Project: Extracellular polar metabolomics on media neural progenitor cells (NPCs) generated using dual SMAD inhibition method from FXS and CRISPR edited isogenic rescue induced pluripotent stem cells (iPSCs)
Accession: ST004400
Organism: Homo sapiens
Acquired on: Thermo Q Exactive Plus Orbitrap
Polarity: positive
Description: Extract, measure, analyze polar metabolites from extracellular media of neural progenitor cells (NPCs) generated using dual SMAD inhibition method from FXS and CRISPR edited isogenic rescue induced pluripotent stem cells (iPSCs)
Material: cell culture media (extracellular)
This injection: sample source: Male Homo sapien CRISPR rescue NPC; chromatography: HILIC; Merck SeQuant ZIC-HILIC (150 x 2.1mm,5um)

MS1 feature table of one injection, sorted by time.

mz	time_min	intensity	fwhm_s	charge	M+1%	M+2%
250.118	8.49	8.1e4	13	-	-	-
72.045	8.49	7.7e4	24	-	-	-
168.113	8.52	1.7e5	43	-	-	-
185.128	8.52	1.2e5	47	-	-	-
119.084	8.52	8.3e4	90	-	-	-
194.092	8.54	9.4e4	33	-	-	-
180.062	8.57	2.6e5	19	-	-	-
150.014	8.57	2.5e5	13	-	-	-
190.097	8.57	1.1e5	59	-	-	-
129.139	8.59	2.2e5	126	-	-	-
91.055	8.59	1.9e5	39	-	-	-
233.062	8.59	1.8e5	9	-	-	-
161.165	8.59	1.6e5	57	-	-	-
121.076	8.59	1.5e5	81	-	-	-
222.181	8.59	1.5e5	85	-	-	-
255.043	8.59	1.3e5	10	-	-	-
176.139	8.59	9.8e4	32	-	-	-
120.091	8.59	9.5e4	89	-	-	-
159.092	8.59	9.2e4	86	-	-	-
131.082	8.59	9.0e4	66	-	-	-
71.061	8.59	8.8e4	75	-	-	-
203.051	8.59	8.6e4	11	-	-	-
114.078	8.59	8.5e4	92	-	-	-
198.076	8.59	8.1e4	24	-	-	-
214.067	8.59	7.6e4	6	-	-	-
298.197	8.59	7.1e4	13	-	-	-
184.060	8.59	6.6e4	11	-	-	-
157.074	8.59	6.6e4	7	-	-	-
154.050	8.59	5.6e4	10	-	-	-
183.080	8.61	1.6e5	23	-	-	-
118.082	8.61	1.3e5	16	-	-	-
245.074	8.61	1.2e5	9	-	-	-
143.118	8.61	1.1e5	85	-	-	-
184.144	8.61	9.1e4	63	-	-	-
105.099	8.61	8.1e4	9	-	-	-
203.114	8.61	7.2e4	6	-	-	-
316.099	8.61	7.2e4	11	-	-	-
292.186	8.61	7.2e4	26	-	-	-
207.113	8.61	7.1e4	30	-	-	-
198.124	8.64	1.2e5	66	-	-	-
164.128	8.64	1.1e5	29	-	-	-
178.086	8.64	7.8e4	20	-	-	-
128.090	8.64	7.5e4	82	-	-	-
315.206	8.64	6.5e4	9	-	-	-
273.253	8.64	6.0e4	34	-	-	-
76.040	8.66	4.2e5	11	-	-	-
275.072	8.66	3.2e5	13	-	-	-
251.054	8.66	1.2e5	30	-	-	-
291.050	8.66	1.1e5	11	-	-	-
343.200	8.66	7.9e4	10	-	-	-
202.155	8.66	6.3e4	27	-	-	-
355.042	8.66	6.1e4	6	-	-	-
341.155	8.66	5.7e4	10	-	-	-
317.083	8.69	3.7e5	10	-	-	-
339.065	8.69	2.6e5	9	-	-	-
297.054	8.69	1.8e5	13	-	-	-
118.091	8.69	1.5e5	82	-	-	-
150.077	8.69	1.5e5	53	-	-	-
333.060	8.69	1.3e5	10	-	-	-
127.106	8.69	9.8e4	79	-	-	-
103.123	8.69	8.4e4	66	-	-	-
236.103	8.69	7.2e4	19	-	-	-
130.097	8.69	6.7e4	24	-	-	-
192.024	8.71	3.8e5	13	-	-	-
226.037	8.71	1.3e5	11	-	-	-
211.056	8.71	1.1e5	13	-	-	-
240.086	8.71	9.3e4	13	-	-	-
136.097	8.71	7.9e4	105	-	-	-
179.118	8.73	4.6e5	57	-	-	-
192.113	8.73	3.4e5	82	-	-	-
197.128	8.73	2.9e5	59	-	-	-
146.980	8.73	2.6e5	113	-	-	-
180.138	8.73	1.6e5	27	-	-	-
135.092	8.73	1.3e5	89	-	-	-
227.034	8.73	1.2e5	14	-	-	-
118.090	8.73	1.1e5	36	-	-	-
248.233	8.73	1.1e5	36	-	-	-
178.097	8.73	1.0e5	57	-	-	-
147.149	8.73	9.2e4	65	-	-	-
173.128	8.73	9.1e4	86	-	-	-
184.097	8.73	8.3e4	20	-	-	-
163.144	8.73	6.4e4	72	-	-	-
192.138	8.73	6.1e4	32	-	-	-
212.105	8.73	5.4e4	7	-	-	-
124.041	8.76	2.7e5	13	-	-	-
198.085	8.76	9.7e4	7	-	-	-
142.086	8.76	7.6e4	13	-	-	-
194.081	8.76	5.8e4	9	-	-	-
148.108	8.78	6.8e4	16	-	-	-
237.196	8.78	6.1e4	58	-	-	-
105.074	8.78	5.8e4	23	-	-	-
218.092	8.78	5.6e4	14	-	-	-
159.076	8.80	1.7e5	20	-	-	-
176.103	8.80	1.1e5	13	-	-	-
303.067	8.80	9.1e4	10	-	-	-
325.049	8.80	8.8e4	6	-	-	-
249.054	8.80	8.7e4	13	-	-	-
210.112	8.80	7.3e4	69	-	-	-
181.133	8.80	5.4e4	13	-	-	-
186.076	8.80	5.2e4	19	-	-	-
278.247	8.80	4.5e4	14	-	-	-
156.149	8.83	1.1e5	76	-	-	-
168.149	8.83	1.1e5	70	-	-	-
133.134	8.83	6.2e4	14	-	-	-
261.056	8.83	5.6e4	6	-	-	-
190.155	8.83	5.6e4	20	-	-	-
152.071	8.85	2.9e5	30	-	-	-
148.133	8.85	2.3e5	12	-	-	-
198.080	8.85	1.7e5	63	-	-	-
167.118	8.85	1.4e5	86	-	-	-
118.082	8.85	1.4e5	24	-	-	-
153.121	8.85	1.0e5	70	-	-	-
215.139	8.85	9.0e4	36	-	-	-
214.099	8.85	6.1e4	32	-	-	-
196.097	8.85	6.0e4	16	-	-	-
112.039	8.85	5.8e4	9	-	-	-
156.138	8.85	5.3e4	13	-	-	-
221.186	8.85	4.9e4	7	-	-	-
178.009	8.88	3.3e5	13	-	-	-
197.041	8.88	1.6e5	14	-	-	-
120.081	8.88	1.3e5	44	-	-	-
289.051	8.88	1.2e5	10	-	-	-
311.033	8.88	1.2e5	10	-	-	-
174.102	8.88	9.1e4	81	-	-	-
119.060	8.88	8.1e4	83	-	-	-
116.034	8.88	7.7e4	10	-	-	-
143.048	8.88	7.3e4	62	-	-	-
190.071	8.88	7.0e4	32	-	-	-
149.107	8.88	6.0e4	10	-	-	-
254.045	8.88	5.6e4	10	-	-	-
248.139	8.88	5.4e4	29	-	-	-
185.077	8.88	4.9e4	9	-	-	-
157.170	8.88	4.7e4	14	-	-	-
112.095	8.90	9.0e4	78	-	-	-
213.018	8.90	8.4e4	12	-	-	-
119.085	8.90	8.4e4	98	-	-	-
137.107	8.90	8.0e4	60	-	-	-
130.123	8.92	1.2e5	70	-	-	-
88.073	8.92	8.6e4	17	-	-	-
221.128	8.92	5.6e4	12	-	-	-
225.087	8.92	5.5e4	14	-	-	-
74.099	8.92	5.5e4	13	-	-	-
163.116	8.92	4.7e4	13	-	-	-
219.022	8.95	1.1e5	16	-	-	-
326.228	8.95	7.4e4	59	-	-	-
213.171	8.95	5.9e4	36	-	-	-
112.051	8.97	9.5e4	85	-	-	-
268.119	8.97	4.8e4	13	-	-	-
199.990	8.97	4.6e4	13	-	-	-
128.107	9.02	6.5e4	26	-	-	-
245.074	9.02	5.7e4	9	-	-	-
312.213	9.02	5.4e4	22	-	-	-
276.119	9.04	1.2e5	12	-	-	-
105.106	9.04	7.9e4	12	-	-	-
253.147	9.04	6.2e4	14	-	-	-
134.071	9.04	5.9e4	17	-	-	-
147.055	9.04	5.7e4	10	-	-	-
87.056	9.04	5.1e4	13	-	-	-
128.143	9.04	4.5e4	12	-	-	-
192.032	9.07	2.0e5	24	-	-	-
169.133	9.07	7.3e4	46	-	-	-
178.072	9.07	4.5e4	14	-	-	-
130.134	9.07	3.9e4	13	-	-	-
428.275	9.09	9.9e4	95	-	-	-
178.106	9.09	5.5e4	39	-	-	-
296.045	9.09	5.3e4	20	-	-	-
142.123	9.09	5.2e4	9	-	-	-
212.084	9.09	4.9e4	45	-	-	-
128.082	9.09	4.5e4	6	-	-	-
298.052	9.12	9.1e4	22	-	-	-
146.027	9.12	9.1e4	33	-	-	-
181.133	9.12	6.0e4	17	-	-	-
165.113	9.14	1.0e5	88	-	-	-
202.155	9.14	7.3e4	37	-	-	-
172.144	9.14	6.1e4	22	-	-	-
219.113	9.14	6.1e4	13	-	-	-
165.070	9.14	5.3e4	13	-	-	-
133.061	9.14	4.9e4	10	-	-	-
195.122	9.16	1.5e5	102	-	-	-
118.082	9.16	1.3e5	47	-	-	-
167.154	9.16	1.2e5	100	-	-	-
208.133	9.16	6.2e4	58	-	-	-
238.071	9.16	6.1e4	13	-	-	-
155.137	9.16	4.3e4	16	-	-	-
200.139	9.19	7.6e4	73	-	-	-
204.087	9.19	6.7e4	180	-	-	-
94.045	9.19	5.7e4	19	-	-	-
214.126	9.19	4.8e4	39	-	-	-
230.102	9.19	4.0e4	7	-	-	-
138.091	9.21	6.6e4	66	-	-	-
221.186	9.21	6.4e4	16	-	-	-
173.201	9.21	5.4e4	39	-	-	-
360.150	9.21	4.8e4	16	-	-	-
240.109	9.21	4.8e4	19	-	-	-
201.160	9.24	7.4e4	13	-	-	-
278.995	9.24	6.5e4	37	-	-	-
115.106	9.24	6.4e4	53	-	-	-
214.155	9.24	5.7e4	27	-	-	-
117.139	9.24	5.1e4	26	-	-	-
150.091	9.24	4.5e4	16	-	-	-
239.248	9.24	4.2e4	14	-	-	-
206.067	9.24	3.8e4	12	-	-	-
162.102	9.26	1.2e5	90	-	-	-
152.082	9.26	5.7e4	19	-	-	-
134.071	9.26	4.2e4	10	-	-	-
332.331	9.28	1.2e5	81	-	-	-
149.107	9.28	5.8e4	19	-	-	-
91.095	9.28	5.1e4	40	-	-	-
198.160	9.28	4.9e4	14	-	-	-
304.299	9.28	4.8e4	13	-	-	-
131.129	9.28	4.3e4	12	-	-	-
148.116	9.31	6.5e4	37	-	-	-
112.040	9.31	5.8e4	29	-	-	-
122.096	9.31	4.6e4	20	-	-	-
129.055	9.31	3.9e4	12	-	-	-
176.118	9.33	3.6e5	82	-	-	-
285.021	9.33	1.2e5	16	-	-	-
176.139	9.33	7.6e4	29	-	-	-
151.983	9.33	5.9e4	9	-	-	-
124.052	9.33	4.7e4	23	-	-	-
142.123	9.33	4.7e4	10	-	-	-
263.013	9.36	4.2e5	17	-	-	-
304.027	9.36	2.2e5	17	-	-	-
284.995	9.36	1.5e5	17	-	-	-
326.009	9.36	8.6e4	17	-	-	-
148.087	9.36	7.2e4	53	-	-	-
292.186	9.36	5.0e4	30	-	-	-
320.004	9.38	8.9e4	17	-	-	-
312.212	9.38	5.7e4	10	-	-	-
240.180	9.40	5.5e4	12	-	-	-
169.058	9.40	4.8e4	19	-	-	-
207.017	9.40	4.6e4	7	-	-	-
124.112	9.40	4.2e4	19	-	-	-
164.118	9.43	3.2e5	69	-	-	-
203.154	9.43	1.2e5	16	-	-	-
158.117	9.43	1.0e5	82	-	-	-
91.054	9.43	9.6e4	10	-	-	-
155.129	9.43	6.0e4	30	-	-	-
128.143	9.43	5.0e4	9	-	-	-
215.175	9.45	4.4e5	70	2	34	-
204.123	9.45	1.7e5	70	-	-	-
163.116	9.45	8.0e4	16	-	-	-
215.102	9.45	6.4e4	17	-	-	-
133.134	9.45	6.4e4	19	-	-	-
190.071	9.45	5.0e4	23	-	-	-
224.139	9.45	4.6e4	13	-	-	-
158.040	9.45	4.5e4	14	-	-	-
118.083	9.48	1.1e5	16	-	-	-
164.070	9.48	5.6e4	33	-	-	-
122.060	9.48	5.5e4	19	-	-	-
130.106	9.50	7.0e4	73	-	-	-
178.072	9.50	5.1e4	20	-	-	-
140.107	9.50	5.1e4	23	-	-	-
328.207	9.50	4.4e4	16	-	-	-
105.074	9.57	5.9e4	19	-	-	-
83.050	9.57	5.2e4	24	-	-	-
192.138	9.57	5.0e4	26	-	-	-
140.126	9.60	6.5e4	56	-	-	-
292.186	9.60	5.8e4	12	-	-	-
185.165	9.60	5.2e4	16	-	-	-
278.247	9.60	4.6e4	16	-	-	-
215.158	9.60	4.5e4	20	-	-	-
239.248	9.60	4.1e4	13	-	-	-
91.055	9.62	1.2e5	14	-	-	-
147.168	9.62	6.0e4	53	-	-	-
260.044	9.62	5.2e4	10	-	-	-
242.284	9.62	4.8e4	36	-	-	-
244.066	9.64	2.6e5	12	-	-	-
209.149	9.64	2.3e5	53	-	-	-
243.032	9.64	1.1e5	12	-	-	-
148.116	9.64	6.3e4	22	-	-	-
273.253	9.64	5.8e4	37	-	-	-
150.091	9.64	5.6e4	17	-	-	-
96.064	9.64	5.6e4	52	-	-	-
161.071	9.64	5.4e4	7	-	-	-
388.341	9.64	4.7e4	22	-	-	-
285.093	9.67	9.3e4	10	-	-	-
152.082	9.67	4.8e4	14	-	-	-
100.025	9.67	4.4e4	10	-	-	-
106.100	9.69	1.3e5	151	-	-	-
212.212	9.69	1.2e5	89	-	-	-
118.082	9.69	1.2e5	30	-	-	-
130.134	9.69	4.2e4	10	-	-	-
132.121	9.72	2.2e5	17	-	-	-
88.073	9.72	1.0e5	59	-	-	-
105.099	9.72	9.8e4	68	-	-	-
202.107	9.72	6.0e4	10	-	-	-
197.017	9.72	4.4e4	13	-	-	-
129.055	9.74	4.2e4	14	-	-	-
280.983	9.76	6.3e4	46	-	-	-
220.133	9.76	6.1e4	40	-	-	-
140.021	9.76	5.4e4	23	-	-	-
126.103	9.79	4.8e5	14	-	-	-
115.095	9.79	1.3e5	50	-	-	-
88.079	9.79	1.0e5	10	-	-	-
91.054	9.79	9.4e4	14	-	-	-
180.087	9.79	8.2e4	45	-	-	-
248.196	9.79	8.1e4	93	-	-	-
155.982	9.79	7.6e4	56	-	-	-
275.091	9.79	6.8e4	23	-	-	-
197.008	9.81	1.1e5	67	-	-	-
259.950	9.81	9.0e4	39	-	-	-
133.133	9.81	5.8e4	9	-	-	-
104.141	9.84	3.0e5	10	-	-	-
259.190	9.84	5.2e4	24	-	-	-
89.073	9.86	8.0e4	57	-	-	-
213.159	9.86	7.8e4	47	-	-	-
452.880	9.88	8.4e4	47	-	-	-
140.126	9.88	8.3e4	55	-	-	-
94.045	9.88	7.1e4	32	-	-	-
256.983	9.88	5.4e4	29	-	-	-
182.084	9.91	2.0e5	20	-	-	-
375.937	9.91	8.3e4	52	-	-	-
221.017	9.91	7.0e4	65	-	-	-
167.093	9.93	9.2e4	86	-	-	-
209.092	9.93	8.5e4	13	-	-	-
137.984	9.93	6.6e4	98	-	-	-
183.028	9.93	5.4e4	33	-	-	-
156.138	9.93	5.0e4	45	-	-	-
104.115	9.96	5.1e5	14	-	-	-
104.073	9.96	3.6e5	17	-	-	-
184.108	9.96	6.8e4	11	-	-	-
75.056	9.96	5.6e4	14	-	-	-
82.066	9.98	5.7e4	24	-	-	-
213.094	9.98	5.1e4	27	-	-	-
278.247	9.98	4.3e4	10	-	-	-
181.031	10.00	1.5e5	83	-	-	-
122.066	10.00	1.0e5	9	-	-	-
332.331	10.00	6.5e4	14	-	-	-
128.090	10.00	5.7e4	9	-	-	-
164.070	10.00	4.1e4	14	-	-	-
104.097	10.03	4.3e5	13	-	-	-
283.122	10.03	3.9e5	133	-	-	-
126.102	10.03	3.7e5	6	-	-	-
337.171	10.03	1.2e5	20	-	-	-
91.054	10.03	9.4e4	9	-	-	-
142.134	10.03	8.3e4	57	-	-	-
197.128	10.03	6.6e4	17	-	-	-
265.125	10.05	2.5e5	9	-	-	-
155.982	10.05	9.9e4	22	-	-	-
124.052	10.05	7.6e4	24	-	-	-
100.025	10.05	6.0e4	43	-	-	-
417.376	10.05	4.7e4	11	-	-	-
124.041	10.07	3.7e5	13	-	-	-
180.138	10.07	6.6e4	19	-	-	-
128.143	10.07	6.5e4	37	-	-	-
150.112	10.07	6.3e4	182	-	-	-
71.069	10.07	4.8e4	11	-	-	-
163.144	10.07	4.7e4	20	-	-	-
277.062	10.10	7.4e4	10	-	-	-
146.043	10.12	3.7e5	30	-	-	-
126.103	10.12	3.3e5	6	-	-	-
265.130	10.12	1.3e5	22	-	-	-
126.037	10.12	8.3e4	23	-	-	-
96.064	10.12	6.5e4	71	-	-	-
265.155	10.12	5.3e4	13	-	-	-
150.055	10.12	4.8e4	9	-	-	-
265.079	10.12	4.5e4	13	-	-	-
117.139	10.12	4.1e4	10	-	-	-
140.021	10.15	6.5e4	9	-	-	-
535.229	10.15	6.0e4	14	-	-	-
110.073	10.15	4.7e4	10	-	-	-
278.994	10.17	1.2e5	52	-	-	-
167.093	10.17	6.8e4	102	-	-	-
145.047	10.17	6.6e4	20	-	-	-
87.056	10.17	6.0e4	22	-	-	-
113.110	10.17	5.8e4	19	-	-	-
192.138	10.17	4.8e4	11	-	-	-
238.175	10.17	4.7e4	11	-	-	-
128.954	10.19	2.1e5	76	-	-	-
123.068	10.19	2.0e5	29	-	-	-
198.079	10.19	1.5e5	17	-	-	-
122.006	10.19	1.3e5	72	-	-	-
140.107	10.19	6.6e4	16	-	-	-
144.042	10.19	6.1e4	11	-	-	-
210.112	10.19	4.2e4	17	-	-	-
142.052	10.19	3.6e4	9	-	-	-
163.098	10.22	3.6e5	30	-	-	-
196.144	10.22	4.6e4	17	-	-	-
113.030	10.24	1.0e5	27	-	-	-
88.073	10.24	9.6e4	24	-	-	-
149.082	10.24	7.3e4	40	-	-	-
155.093	10.24	7.3e4	20	-	-	-
158.117	10.24	6.4e4	13	-	-	-
127.050	10.24	5.2e4	14	-	-	-
300.976	10.24	4.8e4	32	-	-	-
103.123	10.27	6.5e4	23	-	-	-
351.937	10.27	5.4e4	46	-	-	-
172.112	10.27	4.4e4	16	-	-	-
208.108	10.29	5.6e4	13	-	-	-
147.149	10.29	4.5e4	20	-	-	-
155.129	10.29	3.7e4	13	-	-	-
152.118	10.31	4.5e5	105	-	-	-
124.041	10.31	3.8e5	19	-	-	-
427.095	10.31	1.5e5	19	-	-	-
130.123	10.31	9.7e4	39	-	-	-
263.096	10.31	9.2e4	27	-	-	-
210.124	10.31	6.0e4	143	-	-	-
382.190	10.31	6.0e4	22	-	-	-
148.108	10.31	5.8e4	27	-	-	-
